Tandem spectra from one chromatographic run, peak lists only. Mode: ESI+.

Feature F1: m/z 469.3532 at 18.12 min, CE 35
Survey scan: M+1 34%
143.056(38)
244.150(84)
294.883(177)
295.987(41)
321.741(97)
330.076(35)
339.066(67)
340.986(1000)
352.262(128)
370.173(84)
390.344(114)
395.012(125)
410.125(64)
411.061(157)
413.498(35)
423.476(46)
433.208(52)
438.064(147)
451.056(78)
453.712(223)
458.427(99)
460.044(94)

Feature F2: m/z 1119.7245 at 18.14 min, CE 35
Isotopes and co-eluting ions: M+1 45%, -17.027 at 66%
1101.714(1000)

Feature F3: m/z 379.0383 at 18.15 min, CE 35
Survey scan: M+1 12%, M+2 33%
309.977(339)
310.966(1000)

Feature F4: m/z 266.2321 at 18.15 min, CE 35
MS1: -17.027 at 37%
138.047(44)
144.065(21)
147.103(98)
165.979(203)
167.132(87)
174.029(130)
175.046(23)
196.143(33)
202.076(724)
208.073(23)
220.214(23)
221.972(28)
223.104(77)
225.182(72)
238.032(1000)
238.932(38)
246.789(29)
249.205(256)
250.232(121)
251.079(349)
252.150(22)
257.893(70)

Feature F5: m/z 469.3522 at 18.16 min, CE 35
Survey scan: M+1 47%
242.871(95)
305.240(129)
307.266(93)
329.115(133)
330.406(159)
341.165(1000)
348.209(187)
350.359(70)
350.999(167)
370.086(698)
373.982(317)
395.127(221)
405.082(217)
410.254(747)
424.135(71)
425.200(413)
427.852(267)
451.010(624)
451.917(335)
452.897(229)
459.826(137)
460.854(256)

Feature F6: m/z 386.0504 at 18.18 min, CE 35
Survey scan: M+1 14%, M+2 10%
209.030(86)
240.011(85)
256.980(1000)
311.081(100)

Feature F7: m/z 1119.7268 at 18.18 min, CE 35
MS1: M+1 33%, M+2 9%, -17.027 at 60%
833.528(1000)

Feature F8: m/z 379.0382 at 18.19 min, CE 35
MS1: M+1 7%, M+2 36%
309.980(310)
310.977(1000)

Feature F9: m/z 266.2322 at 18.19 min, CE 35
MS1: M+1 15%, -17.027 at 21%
138.110(65)
166.095(78)
167.135(84)
174.167(62)
178.058(22)
202.013(398)
202.885(27)
220.176(39)
221.148(24)
225.146(49)
226.071(26)
237.965(1000)
238.866(45)
240.973(24)
249.013(327)
250.184(142)
251.034(327)

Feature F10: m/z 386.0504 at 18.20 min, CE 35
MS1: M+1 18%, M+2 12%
208.986(92)
240.046(92)
257.008(1000)
311.095(114)
367.890(21)

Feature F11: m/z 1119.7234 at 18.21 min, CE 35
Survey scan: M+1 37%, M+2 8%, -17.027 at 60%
607.479(1000)

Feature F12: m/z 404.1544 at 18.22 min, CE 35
147.155(335)
194.854(193)
200.854(473)
225.183(881)
252.112(881)
260.085(265)
265.307(625)
284.320(312)
313.171(208)
316.170(262)
343.140(179)
360.207(536)
367.425(181)
371.061(254)
376.283(265)
383.188(1000)
386.439(656)
389.215(539)

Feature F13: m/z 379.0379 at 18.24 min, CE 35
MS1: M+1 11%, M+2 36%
310.045(389)
310.971(1000)

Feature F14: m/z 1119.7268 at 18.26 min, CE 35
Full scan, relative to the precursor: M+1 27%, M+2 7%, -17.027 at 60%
854.224(1000)
952.948(369)
1083.262(385)
1092.566(176)

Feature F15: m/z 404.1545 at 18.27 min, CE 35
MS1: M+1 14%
195.141(280)
206.960(964)
285.273(346)
299.336(529)
306.137(620)
325.756(98)
333.112(630)
358.197(503)
359.865(282)
372.027(441)
376.342(637)
386.212(1000)
387.010(439)

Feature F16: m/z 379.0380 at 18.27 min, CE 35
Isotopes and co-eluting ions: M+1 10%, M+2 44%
309.932(300)
310.952(1000)

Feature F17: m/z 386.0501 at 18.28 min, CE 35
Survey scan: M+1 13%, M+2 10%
208.966(91)
239.932(75)
257.011(1000)
311.055(112)

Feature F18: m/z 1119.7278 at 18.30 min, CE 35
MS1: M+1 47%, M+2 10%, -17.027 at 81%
587.952(122)
855.354(1000)
968.551(448)
1035.019(222)

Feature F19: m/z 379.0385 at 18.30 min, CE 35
309.893(335)
310.919(1000)

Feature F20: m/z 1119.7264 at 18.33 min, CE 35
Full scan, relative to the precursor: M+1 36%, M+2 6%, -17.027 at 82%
877.815(989)
956.968(787)
1075.932(1000)

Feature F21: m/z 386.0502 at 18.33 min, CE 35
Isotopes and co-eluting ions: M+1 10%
209.073(90)
240.075(86)
257.063(1000)
311.072(102)
368.073(23)

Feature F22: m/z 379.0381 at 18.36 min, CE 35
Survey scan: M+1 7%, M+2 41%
309.906(312)
310.899(1000)

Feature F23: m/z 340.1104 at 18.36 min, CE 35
119.000(62)
147.071(967)
148.135(1000)
211.150(23)
296.191(29)
308.045(32)
322.135(117)
324.653(26)

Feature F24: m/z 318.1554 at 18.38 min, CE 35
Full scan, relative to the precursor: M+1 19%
144.137(333)
157.178(250)
158.181(547)
175.222(1000)
201.196(43)
239.190(29)
240.177(39)
258.031(238)
259.232(38)
283.326(22)
300.161(967)
301.137(868)

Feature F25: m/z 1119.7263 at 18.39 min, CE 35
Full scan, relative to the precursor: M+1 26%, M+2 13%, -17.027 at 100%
609.485(1000)
956.550(249)
1008.621(734)
1091.716(144)
1101.396(322)

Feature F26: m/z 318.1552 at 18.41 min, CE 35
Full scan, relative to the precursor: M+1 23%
112.027(22)
139.097(28)
144.084(368)
157.135(218)
158.145(618)
175.130(1000)
201.144(53)
239.241(38)
240.223(37)
258.080(267)
259.108(31)
283.256(35)
300.166(969)
301.227(841)

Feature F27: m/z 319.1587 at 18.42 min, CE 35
112.135(34)
144.065(264)
145.111(73)
157.137(177)
158.165(578)
175.176(911)
176.178(265)
201.167(50)
240.206(32)
241.199(24)
258.146(196)
259.199(157)
284.226(29)
300.140(528)
301.148(1000)
302.187(472)

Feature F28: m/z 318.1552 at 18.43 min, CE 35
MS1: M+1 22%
140.129(21)
144.190(399)
157.145(219)
158.140(552)
175.197(1000)
201.191(56)
239.177(34)
240.086(72)
258.060(314)
283.197(43)
300.168(997)
301.124(815)

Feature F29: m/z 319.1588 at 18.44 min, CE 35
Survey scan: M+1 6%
139.171(29)
144.108(229)
145.163(116)
157.160(179)
158.132(546)
159.143(176)
175.169(804)
201.162(44)
240.243(35)
241.225(20)
258.159(157)
259.163(171)
284.175(22)
300.263(542)
301.215(1000)
302.170(487)

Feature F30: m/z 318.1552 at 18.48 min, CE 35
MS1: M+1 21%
144.165(389)
157.166(182)
201.106(89)
240.298(52)
258.161(320)
259.025(29)
300.172(1000)
301.174(988)

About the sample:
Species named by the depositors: Brassica oleracea var. capitata
Acquired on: LTQ-FT (Thermo Fisher Scientific)
Sample: tissue: leaf; cultivar: Teruyoshi; organism: Brassica oleracea var. capitata
Data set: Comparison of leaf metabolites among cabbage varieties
